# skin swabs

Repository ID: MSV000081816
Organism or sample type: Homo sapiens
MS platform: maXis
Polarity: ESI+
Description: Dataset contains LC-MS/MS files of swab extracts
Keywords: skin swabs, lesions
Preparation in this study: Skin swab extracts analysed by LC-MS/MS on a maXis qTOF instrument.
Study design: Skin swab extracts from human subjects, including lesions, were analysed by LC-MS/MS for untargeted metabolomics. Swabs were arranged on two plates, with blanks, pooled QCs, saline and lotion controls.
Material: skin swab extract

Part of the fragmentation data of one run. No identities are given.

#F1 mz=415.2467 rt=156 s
89.0574/16  131.0696/3  133.0838/35  134.0882/7  175.0980/3  177.1116/23
204.0443/2  216.1216/2  221.1354/5  265.1632/5  283.1718/3  309.2114/2
310.2046/2  327.1976/4  371.2237/5  372.2280/2  397.2440/5  415.2513/100

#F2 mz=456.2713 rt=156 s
159.0879/16  172.0581/12  174.1111/27  204.1194/19  218.1346/31  220.1525/14
262.1617/100  306.1906/74  331.1780/11  350.2157/23  354.1768/11  394.2328/13
408.2291/11  414.2544/17  416.2696/16  442.2640/21  454.2216/20  456.2747/60

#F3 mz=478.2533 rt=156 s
217.1030/100  222.1367/62  228.8967/53  244.1460/64  248.1036/46  250.9360/76
270.0985/50  277.1174/42  323.0368/52  329.1730/47  383.1708/43  419.7662/95
432.2294/54  436.2477/83  441.1266/78  452.2222/67  461.1688/44  475.2832/37

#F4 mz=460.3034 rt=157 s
89.0603/4  133.0845/4  134.0900/2  139.1433/2  177.1215/4  194.1349/3
208.0932/2  221.1387/3  255.1332/3  283.1697/2  311.3378/4  414.2731/4
415.2523/22  416.2576/8  419.0136/2  442.2594/18  443.2700/9  460.3085/100

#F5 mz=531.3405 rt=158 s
146.0828/6  160.0963/7  204.1191/18  248.1492/29  264.1803/6  292.1745/15
336.1999/32  337.2046/8  380.2280/7  424.2464/12  427.6753/6  458.2852/13
459.2893/6  486.2888/100  487.2946/30  488.3077/11  516.2913/19  517.2972/17

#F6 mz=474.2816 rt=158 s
89.0876/4  103.0444/5  188.1322/4  214.0890/6  306.1904/4  341.1501/4
344.1635/4  355.9582/5  411.2193/4  414.0990/4  426.2640/4  429.2321/27
431.2409/4  455.2426/6  456.2901/8  457.2643/5  463.7498/4  474.2863/100

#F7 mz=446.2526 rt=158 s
103.0377/29  133.0853/22  158.1177/4  169.0988/4  173.1241/4  175.0934/11
177.1123/9  207.1298/5  235.1155/4  341.1763/4  411.2251/9  429.1370/5
429.2331/100  430.2344/32  431.2338/5  444.2444/4  444.2909/9  446.2565/77

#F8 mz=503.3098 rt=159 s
130.0468/6  160.0930/16  204.1176/5  205.1260/6  248.1512/6  249.1575/12
264.1812/9  292.1778/15  293.1701/5  336.2026/13  337.2013/5  380.2295/11
468.2822/6  486.2898/100  487.3003/15  488.2968/10  489.2980/7  501.3025/8

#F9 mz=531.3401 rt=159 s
86.0986/21  185.1249/21  225.0966/21  248.1451/38  264.1763/21  278.1522/35
292.1756/31  322.1845/62  332.0067/23  336.2013/33  380.2162/22  447.2396/22
469.2892/25  469.5739/24  486.2868/100  487.2787/30  516.2911/27  517.3266/20

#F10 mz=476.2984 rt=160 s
87.0431/2  87.0517/2  89.0569/5  133.0832/10  155.0779/2  177.1105/6
221.1385/4  265.1674/8  271.1088/6  371.2208/3  427.1630/2  457.2848/2
459.2791/100  459.3426/4  460.2832/15  461.2800/4  474.2815/7  476.3022/73

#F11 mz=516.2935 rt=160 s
111.0429/9  119.0679/7  133.0806/8  155.0699/9  174.1087/14  177.1109/13
218.1351/29  262.1608/22  301.1180/6  306.1866/20  350.2141/17  351.2142/11
366.1838/8  394.2328/15  499.2743/100  500.3019/69  501.2984/17  516.2971/32

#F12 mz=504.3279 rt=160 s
133.0846/9  177.1141/7  178.1146/3  204.1219/3  207.1263/3  239.1464/3
251.1508/4  293.1685/3  351.0573/3  457.2793/3  458.2936/5  459.2320/3
459.2743/33  460.2825/7  461.2767/3  483.2968/3  486.2939/5  504.3342/100

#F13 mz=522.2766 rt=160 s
198.0832/2  212.0781/2  217.1009/3  223.1262/2  229.0914/3  251.0758/3
261.1346/4  305.1612/3  352.2248/2  396.2731/2  439.2750/3  449.0288/3
464.2530/3  485.1617/3  494.2644/5  502.2274/2  520.2911/4  522.2830/100

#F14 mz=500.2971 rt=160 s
125.0552/21  130.0850/14  167.0438/14  174.1124/21  218.1383/67  262.1339/12
262.1661/66  263.1678/21  306.1864/100  307.1899/15  350.2169/39  350.2634/19
351.2239/18  394.2343/20  457.2725/17  459.2588/15  486.2950/17  497.2423/17

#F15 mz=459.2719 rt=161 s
80.9460/3  87.0411/5  89.0583/30  133.0850/47  134.0873/5  161.0921/3
175.0927/3  177.1109/35  221.1377/9  239.1508/5  265.1625/4  309.1889/4
353.2237/4  354.2355/3  371.2258/6  443.2578/5  457.2676/3  459.2769/100

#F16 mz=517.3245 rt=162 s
174.1088/11  218.1353/23  218.1658/6  235.1299/6  262.1641/39  263.1624/9
306.1520/6  306.1912/49  307.1974/8  350.2163/33  351.2171/7  394.2410/20
396.2457/6  438.2695/17  499.2739/14  500.3053/100  501.3064/24  502.3329/6

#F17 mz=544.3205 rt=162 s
160.0941/22  174.1108/7  176.1298/8  204.1227/16  218.1380/14  248.1447/35
262.1621/41  263.1581/8  292.1713/20  306.1875/47  336.2036/17  350.2127/16
497.2264/11  500.3096/36  501.2980/14  527.2724/7  530.3118/100  531.3126/13

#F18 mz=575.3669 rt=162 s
160.0891/10  204.1223/44  217.1020/9  220.1593/18  233.0701/8  248.1487/64
292.1709/25  336.1605/9  336.2032/38  338.2068/9  380.2246/23  424.2583/15
468.2907/17  502.3283/13  512.3041/10  530.3164/100  531.3212/39  560.3388/14

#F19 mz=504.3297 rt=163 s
89.0582/25  129.0963/9  133.0854/36  135.0954/10  164.9249/11  177.1087/9
221.1406/9  274.0902/7  325.0951/6  458.2921/23  459.2804/100  460.2070/6
460.2390/10  460.2866/13  485.2776/8  486.2880/36  487.2249/7  487.2849/12

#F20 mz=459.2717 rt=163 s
89.0587/17  91.0787/4  131.0682/3  133.0852/42  175.0928/3  177.1105/26
178.1151/7  179.1195/3  213.0367/4  221.1375/14  223.1452/3  266.1740/3
309.1955/6  371.2274/3  415.2524/9  440.2489/5  443.2556/8  459.2782/100

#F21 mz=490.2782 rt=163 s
89.0563/6  90.0599/6  133.0830/18  135.0993/6  144.0627/7  175.0968/7
177.1098/17  221.1438/7  235.1164/9  258.0380/5  295.1683/6  309.2466/5
323.1661/5  354.2188/5  449.2362/5  473.2567/100  474.2617/13  475.2868/7

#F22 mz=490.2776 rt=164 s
89.0576/12  103.0370/20  131.0674/3  133.0859/11  175.0939/12  177.1093/5
191.0875/6  221.1323/3  235.1128/9  312.0505/4  371.2461/4  385.2216/3
455.2521/7  473.2599/75  474.2608/22  475.2663/6  488.2337/5  490.2848/100

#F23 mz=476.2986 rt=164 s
89.0554/14  133.0847/25  157.0340/8  177.1022/7  177.1147/7  187.0994/7
195.0712/7  221.1369/13  265.1596/12  294.1334/11  309.1968/8  459.2750/84
460.2806/12  461.2742/9  473.2564/9  474.2242/7  474.2710/8  476.3040/100

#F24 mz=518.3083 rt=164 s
133.0870/17  175.1019/19  185.0811/11  207.1210/13  217.0370/10  225.0661/13
329.2067/11  349.1903/16  385.3344/14  387.2247/12  473.2567/44  475.1475/11
476.0873/13  499.2711/100  500.2555/11  500.3070/30  501.2995/12  516.3164/18

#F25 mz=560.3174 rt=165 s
90.0608/9  99.0450/10  125.0574/16  133.0890/8  151.0954/10  158.0812/8
218.1365/11  262.1352/10  292.1696/10  306.1878/23  394.2380/13  396.2495/12
438.2662/12  483.3058/9  534.9788/9  543.2994/100  544.3162/69  545.3452/10

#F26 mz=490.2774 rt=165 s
103.0391/13  120.0687/14  133.0812/17  147.0661/15  177.1089/17  189.1364/13
232.1530/18  242.1371/13  280.1464/15  339.1579/19  406.1833/19  470.2985/16
473.2613/44  474.2529/11  475.1828/11  478.0388/23  488.3102/14  490.2838/100

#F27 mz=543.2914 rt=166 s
99.0448/14  111.0459/19  133.0846/20  174.1098/29  195.1506/15  219.1335/19
228.1229/16  262.1626/75  306.1897/52  307.1984/21  312.9635/15  351.2168/14
394.2454/25  438.2643/21  455.2666/15  541.2507/31  541.2872/21  543.2995/100

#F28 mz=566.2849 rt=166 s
95.0451/63  120.0660/44  183.1099/42  230.0760/55  261.1213/57  283.1732/43
284.1494/43  303.9196/52  305.1490/100  354.7324/41  393.2041/46  396.2870/52
429.1851/67  431.9808/45  491.2980/54  503.3054/52  563.3781/43  564.2923/46

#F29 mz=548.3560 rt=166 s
133.0839/12  141.0739/2  177.1125/4  207.1489/2  221.1370/5  239.0808/2
306.1828/6  351.2143/3  395.2419/3  410.1082/2  479.1566/2  480.2121/2
503.3050/19  504.3050/6  530.3206/4  531.3208/3  545.3419/6  548.3613/100

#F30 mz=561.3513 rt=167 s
99.0428/7  173.0758/6  174.1095/8  218.1374/28  219.1399/9  262.1608/39
263.1667/8  306.1906/36  307.1885/11  350.2148/45  394.2423/35  438.2784/21
439.2764/8  482.2996/11  502.3343/7  543.3015/24  544.3338/100  545.3295/18

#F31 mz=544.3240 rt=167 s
173.1256/13  181.0512/14  218.1376/21  260.0892/13  262.1613/51  306.1859/79
307.1906/27  349.1339/25  350.2127/100  394.2468/38  395.2377/23  398.2315/16
438.2682/13  503.3087/37  530.3140/22  541.2604/51  542.2620/56  544.3301/89

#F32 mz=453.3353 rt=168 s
129.0498/25  170.1461/23  200.1239/18  209.1606/66  215.0544/22  226.1913/19
228.1518/87  321.2636/22  322.2545/55  323.2571/57  340.1889/33  371.0278/20
392.0735/23  409.8952/21  435.3363/100  436.3318/48  437.3290/22  451.2444/47

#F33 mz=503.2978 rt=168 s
89.0584/28  123.0807/6  131.0694/8  133.0836/100  135.0930/6  177.1103/82
186.0420/6  199.1109/6  206.1402/7  221.1329/15  265.1681/14  268.1202/9
309.1895/19  336.2018/7  353.2145/10  415.2592/8  459.2823/16  500.7709/6

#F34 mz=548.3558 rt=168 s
133.0835/6  136.0757/3  177.1117/3  229.1209/3  262.1193/4  264.1761/3
390.1923/4  415.2479/3  492.6813/3  500.0686/3  502.3277/4  503.3062/30
504.3121/10  530.3102/3  530.3350/5  531.3129/5  546.3364/4  548.3616/100

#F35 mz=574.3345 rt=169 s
99.0422/11  116.0721/15  204.1226/16  206.1357/11  248.1498/37  249.1531/15
269.1493/14  292.1734/21  293.1540/11  308.2041/12  326.1979/11  336.1980/100
338.2066/13  424.2533/14  522.9062/12  537.1123/12  546.3493/14  558.3055/16

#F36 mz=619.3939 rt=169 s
98.9938/11  102.0569/13  169.0713/10  177.1121/11  267.9314/10  292.1747/46
308.9853/13  331.2130/12  336.1999/31  380.2200/11  393.9546/12  424.2635/14
458.9605/11  475.9987/18  574.3432/100  575.3416/42  577.2434/11  604.3454/29

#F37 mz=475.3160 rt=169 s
165.0949/9  174.1062/17  178.0550/10  192.0600/16  240.1104/8  251.0888/11
259.0141/20  274.9056/15  283.0703/15  324.2084/12  341.0640/8  345.9257/10
354.0752/10  357.0786/10  371.2346/14  456.2874/9  473.2729/10  475.3228/100

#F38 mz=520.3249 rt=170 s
103.0360/63  133.0857/26  133.1058/20  175.0943/20  178.1111/23  205.0916/16
211.1018/18  221.1359/20  279.1454/15  298.1489/16  301.6814/17  323.1729/16
379.2430/16  500.3018/15  503.3074/100  504.3143/17  517.2894/31  518.2866/17

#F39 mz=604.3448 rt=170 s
89.0575/8  129.0528/8  130.0472/8  133.0832/16  136.0737/8  155.0758/9
160.0924/8  204.1210/8  375.2031/8  394.2416/8  482.2958/20  526.3168/9
560.3193/11  587.3239/73  588.3297/35  588.3604/32  589.3564/9  604.3534/100

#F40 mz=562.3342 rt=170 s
104.0448/19  109.0987/21  188.1035/22  197.0954/19  212.0300/21  221.0735/19
239.0863/20  248.1526/24  263.1210/20  307.1979/21  391.1396/17  493.5525/23
526.0695/18  543.3018/100  544.3222/55  545.3254/31  560.3107/36  560.3519/31

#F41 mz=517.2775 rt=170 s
103.0348/31  133.0813/66  147.0600/35  163.0947/68  176.8679/32  177.0906/36
177.1135/32  209.1041/36  230.1689/39  235.1172/42  236.1156/30  265.1667/36
308.2201/38  367.1839/32  400.6969/32  411.1013/31  503.3130/76  517.2753/100

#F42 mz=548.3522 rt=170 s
103.0370/38  133.0913/31  161.0913/52  164.9499/33  177.1095/100  237.1516/27
251.0708/31  282.0743/32  314.9362/37  429.2281/39  442.9064/23  453.0081/26
474.9884/33  476.8641/25  478.9145/34  503.3022/33  526.9990/43  530.7690/36

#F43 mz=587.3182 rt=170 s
81.0701/12  95.0467/8  153.0993/8  155.0620/9  177.1105/14  262.1635/8
288.1036/14  301.0055/10  306.1861/23  319.0818/9  349.1833/8  350.2110/27
394.2239/14  438.2858/13  458.2115/9  543.3000/14  546.3418/9  587.3230/100

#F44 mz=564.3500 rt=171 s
86.0595/2  89.0578/4  123.0420/2  133.0844/21  135.1013/2  177.1088/10
195.1233/2  219.1170/2  221.1351/2  264.1561/2  269.7819/2  327.2012/2
357.1612/2  370.2032/2  547.3304/37  548.3337/8  562.3391/2  564.3575/100

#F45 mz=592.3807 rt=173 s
90.0609/4  133.1004/2  175.0854/2  177.1105/2  269.1569/2  306.1233/1
306.1895/3  308.1863/2  313.9924/2  413.1340/1  423.2302/2  544.3292/3
547.3358/11  548.3345/6  574.3515/4  575.3442/2  576.3655/3  592.3882/100

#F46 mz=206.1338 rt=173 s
95.0488/12  102.0536/8  103.0856/9  152.1024/7  153.0902/7  188.1227/15
206.1360/100

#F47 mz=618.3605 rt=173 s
110.0721/8  267.9402/7  300.1021/7  331.9581/7  336.2016/44  353.9799/6
380.2313/19  381.2343/8  424.2508/8  424.2884/7  455.9975/6  468.2814/8
506.2372/9  556.3223/6  574.3159/7  602.3339/7  602.3829/6  618.3661/100

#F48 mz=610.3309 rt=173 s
109.0665/10  253.0060/9  261.1227/7  283.1760/8  306.1888/8  322.0465/7
368.0695/9  396.6610/7  500.2594/8  521.2158/8  526.4479/13  547.3327/13
559.2661/9  568.5598/11  591.2120/8  607.3576/15  607.3898/8  610.3362/100

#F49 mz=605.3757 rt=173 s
89.0584/26  173.0678/24  177.1098/26  195.1194/31  346.1411/24  350.2126/100
352.2343/30  409.2661/25  438.2648/27  444.1401/28  526.3289/30  544.2639/35
562.3176/34  587.3227/54  588.2989/24  588.3660/76  589.3715/30  590.2917/35

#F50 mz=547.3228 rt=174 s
89.0591/48  133.0817/43  177.1087/25  196.1176/16  226.0367/11  250.1767/11
265.1600/24  288.0675/11  331.0468/14  338.2072/13  457.1176/11  460.2877/12
513.2893/17  529.2968/13  531.3268/28  540.3511/19  541.4427/19  547.3300/100

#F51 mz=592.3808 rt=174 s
103.0388/15  178.1144/11  193.0503/11  213.1528/8  307.1418/10  370.1502/9
390.0925/11  435.1325/8  467.0581/10  490.2682/11  517.2417/7  537.9775/8
547.3384/25  548.3500/8  572.0549/13  574.5931/7  581.0463/7  592.3869/100

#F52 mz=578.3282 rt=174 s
89.0596/9  103.0354/5  133.0810/9  147.0608/5  147.0987/3  177.1154/4
221.1349/6  235.1097/4  246.0209/4  256.1553/4  279.1361/6  501.3033/4
515.3032/5  531.2057/3  531.3035/4  561.3086/37  562.2824/7  578.3353/100

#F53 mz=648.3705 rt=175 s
89.0585/8  111.0420/9  133.0790/5  155.0628/6  177.1094/7  218.1370/10
262.1607/10  306.1865/15  350.2202/5  394.2444/12  396.2522/4  438.2684/5
482.2887/6  631.3511/62  632.3833/36  633.3234/5  633.3829/18  648.3801/100

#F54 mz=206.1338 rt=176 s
102.0551/10  142.1183/11  143.1234/5  187.1053/11  206.1372/100

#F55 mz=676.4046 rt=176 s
204.1176/21  262.1621/36  292.1687/30  333.1939/17  336.1984/21  350.2191/44
380.2266/18  394.2412/64  395.2460/21  438.2648/26  482.2963/32  512.3005/21
615.3839/18  632.3848/86  633.3781/28  651.6824/17  662.4041/93  676.4127/100

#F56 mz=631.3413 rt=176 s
99.0396/14  111.0497/14  174.1095/13  182.0794/12  218.1380/17  261.1320/16
262.1639/30  306.1864/29  350.2150/100  351.2314/16  394.2447/71  438.2725/24
439.2652/21  482.3047/18  526.3143/15  556.8946/15  568.9960/21  591.3304/17

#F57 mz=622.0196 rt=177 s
87.0358/6  207.1169/6  233.0630/7  234.1243/9  244.9181/8  251.0350/6
274.9243/6  371.2421/6  389.0497/5  411.9831/7  445.9648/9  455.9727/13
540.0048/12  577.9642/6  583.0583/5  591.3594/6  619.2549/9  622.0241/100

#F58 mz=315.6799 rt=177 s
117.0858/48  133.0816/66  138.9630/38  149.0594/58  166.0911/100  169.0286/55
177.1059/33  179.0682/37  214.9100/33  218.9986/62  221.1483/33  232.1287/47
233.0666/83  256.0999/32  262.1622/66  276.9805/55  277.0866/32  296.6795/38

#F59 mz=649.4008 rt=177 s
107.9616/16  235.0444/14  262.1610/45  290.0063/17  301.1822/14  306.1912/70
307.1902/18  344.2596/13  350.2156/72  366.2149/18  394.2463/19  438.2652/23
484.6835/14  630.0602/20  631.3594/35  632.3853/100  633.3773/35  646.3149/17

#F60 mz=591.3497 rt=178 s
89.0510/17  133.0842/100  177.1097/69  178.1202/18  214.0677/27  221.1291/22
249.1491/22  260.0624/18  264.1764/19  277.1209/20  287.1260/19  309.1983/18
353.2284/20  371.2202/20  415.2507/25  464.7494/22  470.3121/22  575.3364/56

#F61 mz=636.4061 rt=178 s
119.0832/6  131.0862/6  134.0829/7  177.1077/11  197.1419/6  253.1216/6
284.1037/5  310.1742/6  313.1648/5  323.0913/6  333.0031/5  429.0671/5
432.1799/5  591.3561/15  592.2398/10  594.9445/7  618.3632/12  636.4083/100

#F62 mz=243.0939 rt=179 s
134.0588/13  165.0260/13  166.0886/16  169.0877/11  198.0609/11  202.9845/9
225.0843/29  226.0905/9  243.0958/100

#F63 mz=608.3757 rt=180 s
133.0849/81  134.9981/49  163.0982/46  277.1668/41  284.9936/55  297.1478/50
305.0154/38  399.2491/86  403.8611/59  407.2013/78  409.2078/53  430.2245/42
456.8069/38  464.9982/43  566.4341/77  605.3312/100  605.3834/53  606.3175/40

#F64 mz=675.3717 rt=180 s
133.0810/53  139.0740/37  147.0808/46  221.1407/40  262.1659/78  306.1903/79
307.1885/37  335.0062/35  350.2160/65  350.2640/61  351.3651/35  394.2444/52
395.2338/36  482.2942/79  482.3315/41  569.3212/40  666.3424/50  675.3766/100

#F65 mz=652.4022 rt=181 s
116.9962/1  131.0661/1  133.0848/9  134.0886/1  175.0920/1  177.1103/7
209.0803/1  221.1363/2  371.1216/1  441.2622/1  501.3515/1  635.2808/1
635.3833/20  635.8012/1  636.3881/6  637.3854/2  650.3860/1  652.4083/100

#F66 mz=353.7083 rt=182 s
159.1211/39  204.1189/32  208.0903/31  227.1326/27  229.1160/32  248.1486/100
261.0594/38  264.1780/18  277.1751/27  292.1456/24  292.1748/68  300.6724/48
317.0482/40  317.0829/39  332.2031/27  336.2007/98  342.7039/20  346.7020/74

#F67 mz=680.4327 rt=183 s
89.0585/23  133.0795/10  133.0940/8  222.0192/8  235.0610/9  336.9907/8
352.0671/10  366.2370/7  387.0977/13  391.1208/10  414.1166/7  467.3111/12
521.9678/10  596.9903/11  599.9331/10  635.3838/15  636.3981/9  680.4358/100

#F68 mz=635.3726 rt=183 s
131.0901/53  133.0866/100  147.0755/45  177.1029/58  219.1290/52  221.1406/62
248.1433/52  294.0980/55  299.1795/45  309.1967/41  369.0616/44  401.0173/40
466.7837/46  470.2969/51  514.3152/38  547.3247/42  550.2563/39  588.4177/55

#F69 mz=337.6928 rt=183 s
83.0218/58  177.1077/90  180.1207/50  187.1081/53  188.1081/74  203.0627/70
210.1081/64  255.1687/80  274.1383/47  277.0509/25  298.1070/68  303.1226/100
309.2155/11  313.7390/24  320.1914/61  321.2060/85  323.1217/50  329.1880/33

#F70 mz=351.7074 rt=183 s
80.9444/16  147.0053/16  199.1124/14  199.1427/19  203.0588/5  258.0883/15
265.1641/23  275.1255/7  287.1591/18  290.9108/13  313.0134/16  333.1958/15
334.1503/18  334.2273/14  335.1526/100  336.1935/17

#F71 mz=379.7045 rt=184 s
89.0596/100  114.0887/29  123.1144/23  133.0828/40  156.1004/28  172.0714/24
175.0908/20  201.1214/24  208.0880/21  219.1215/30  261.1349/25  283.1667/28
292.1713/26  305.1535/31  332.1786/20  360.2090/37  361.7175/54  371.1920/46

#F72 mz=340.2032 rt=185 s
80.0543/16  89.0576/52  90.0586/14  97.0182/10  102.0668/10  124.0787/17
130.0811/12  133.0836/100  133.1575/14  134.0885/16  155.0945/22  177.1096/58
184.0892/14  195.1244/10  199.1191/17  203.1244/12  256.1055/14  338.1942/11

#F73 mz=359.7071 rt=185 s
89.0571/100  133.0834/90  144.0739/45  161.9888/13  163.0392/20  166.0824/17
173.0762/14  227.1745/11  239.2351/17  245.1835/13  277.0922/12  333.2036/11
340.2122/12  340.7350/17  341.2034/13  342.0920/12  351.1983/31  357.2645/15

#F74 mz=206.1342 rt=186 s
101.0196/7  102.0536/7  130.9957/7  152.1123/6  160.1176/5  170.1235/13
188.1245/10  189.1266/13  206.1367/100
